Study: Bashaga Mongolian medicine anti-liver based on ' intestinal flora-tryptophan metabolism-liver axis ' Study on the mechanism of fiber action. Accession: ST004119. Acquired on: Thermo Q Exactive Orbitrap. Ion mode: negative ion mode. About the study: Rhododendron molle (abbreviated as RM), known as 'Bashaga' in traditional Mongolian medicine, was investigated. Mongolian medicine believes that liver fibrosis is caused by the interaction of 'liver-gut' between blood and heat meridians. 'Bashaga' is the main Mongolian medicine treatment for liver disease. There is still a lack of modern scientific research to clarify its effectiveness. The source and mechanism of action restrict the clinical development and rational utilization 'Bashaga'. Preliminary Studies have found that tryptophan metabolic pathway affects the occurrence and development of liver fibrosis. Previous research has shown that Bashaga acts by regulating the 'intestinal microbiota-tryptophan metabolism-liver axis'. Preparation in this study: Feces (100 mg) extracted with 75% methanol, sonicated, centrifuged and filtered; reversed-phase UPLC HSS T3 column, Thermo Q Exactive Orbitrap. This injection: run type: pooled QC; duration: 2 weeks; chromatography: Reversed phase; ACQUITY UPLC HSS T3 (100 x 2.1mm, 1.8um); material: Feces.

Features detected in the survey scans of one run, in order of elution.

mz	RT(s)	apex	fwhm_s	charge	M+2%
463.2888	687	2.6e5	47	1	-
479.2835	687	2.4e5	28	-	-
176.8424	687	1.5e5	34	-	-
497.2938	687	1.5e5	15	1	-
481.0991	687	1.4e5	9	-	-
146.9265	687	1.4e5	30	-	-
356.0469	687	1.3e5	17	-	-
328.0522	687	1.2e5	17	-	-
557.3151	687	1.2e5	9	-	-
180.9994	687	8.0e4	17	-	-
128.9273	687	7.9e4	22	-	-
596.2866	687	4.4e4	9	-	-
563.3350	687	3.7e4	36	-	-
235.9514	687	3.4e4	34	-	-
105.9591	689	3.8e5	26	-	-
115.9160	689	2.8e5	32	-	-
130.9278	689	1.3e5	32	-	-
248.9215	689	1.2e5	60	-	-
202.9282	689	6.6e4	45	-	-
314.8346	689	5.8e4	58	-	-
134.9362	689	5.6e4	11	-	-
216.8798	691	4.1e5	13	-	-
146.9206	691	3.0e5	22	-	-
115.8867	691	1.4e5	36	-	-
286.8837	691	1.3e5	30	-	-
115.9533	691	1.2e5	26	-	-
144.9164	691	6.8e4	19	-	-
259.9502	691	6.4e4	34	-	-
134.9206	691	6.4e4	56	-	-
544.8346	691	6.0e4	15	-	-
289.9022	691	3.4e4	26	-	-
426.8013	691	2.5e4	13	-	-
459.8570	693	6.0e4	19	-	-
411.0931	693	2.9e4	15	-	-
226.8298	695	2.9e5	43	-	-
202.8567	695	1.4e5	30	-	-
284.8410	695	1.3e5	21	1	-
237.8168	695	1.1e5	30	-	-
177.9076	695	1.0e5	24	-	-
180.8414	695	9.4e4	26	-	-
626.7931	695	7.3e4	43	-	-
481.1238	695	6.2e4	26	-	-
220.8214	695	5.6e4	9	-	-
480.2868	695	5.6e4	24	-	-
493.7683	695	5.5e4	17	-	-
219.8246	695	5.5e4	21	-	-
199.9110	695	4.7e4	19	-	-
467.8435	695	2.2e4	17	-	-
371.8611	697	1.7e5	73	-	-
456.8388	697	1.6e5	34	-	-
323.8131	697	9.3e4	19	-	-
596.9640	697	7.1e4	11	-	-
204.9239	697	4.0e4	15	-	-
593.4783	699	2.3e5	9	-	-
594.9673	699	7.5e4	11	-	-
589.4797	699	5.3e4	11	-	-
783.3985	699	3.4e4	17	-	-
256.7906	699	2.2e4	17	-	-
253.7936	702	2.5e5	15	-	-
460.3515	702	1.8e5	6	-	-
654.4577	702	7.2e4	47	-	-
254.7938	702	6.8e4	21	-	-
332.9317	702	6.1e4	13	-	-
679.3502	702	4.9e4	9	-	-
227.8299	702	4.5e4	26	-	-
236.8167	704	5.0e5	43	-	-
105.9591	704	4.9e5	15	-	-
232.8250	704	1.6e5	32	-	-
255.7907	704	1.6e5	15	-	-
397.8134	704	9.9e4	17	-	-
614.9521	704	9.6e4	19	-	-
485.2825	704	8.3e4	43	1	-
495.3144	704	7.9e4	17	-	-
604.2176	704	5.7e4	15	-	-
689.1943	704	4.9e4	8	-	-
257.7880	704	2.2e4	17	-	-
519.2416	706	1.8e5	19	1	-
541.8162	706	8.6e4	32	-	-
268.7790	706	6.6e4	21	-	-
615.4942	706	4.9e4	19	-	-
202.8624	706	4.2e4	23	-	-
220.8215	706	4.2e4	17	-	-
567.7684	706	4.1e4	43	-	-
140.9387	706	2.2e4	15	-	-
423.3479	708	4.6e5	11	1	-
904.8543	708	1.7e5	9	-	-
906.8516	708	1.6e5	9	-	-
118.9256	708	1.5e5	19	-	-
908.8475	708	1.1e5	9	-	-
115.9535	708	5.9e4	13	-	-
521.2570	708	5.8e4	9	-	-
400.8562	708	4.4e4	23	-	-
395.1894	708	4.1e4	13	-	-
386.2371	708	2.2e4	21	-	-
221.8741	710	9.9e4	28	-	-
369.1736	710	8.0e4	9	-	-
163.9168	710	6.6e4	13	-	-
560.9209	710	5.7e4	13	-	-
261.8387	710	2.1e4	26	-	-
532.9253	712	5.1e5	21	1	32
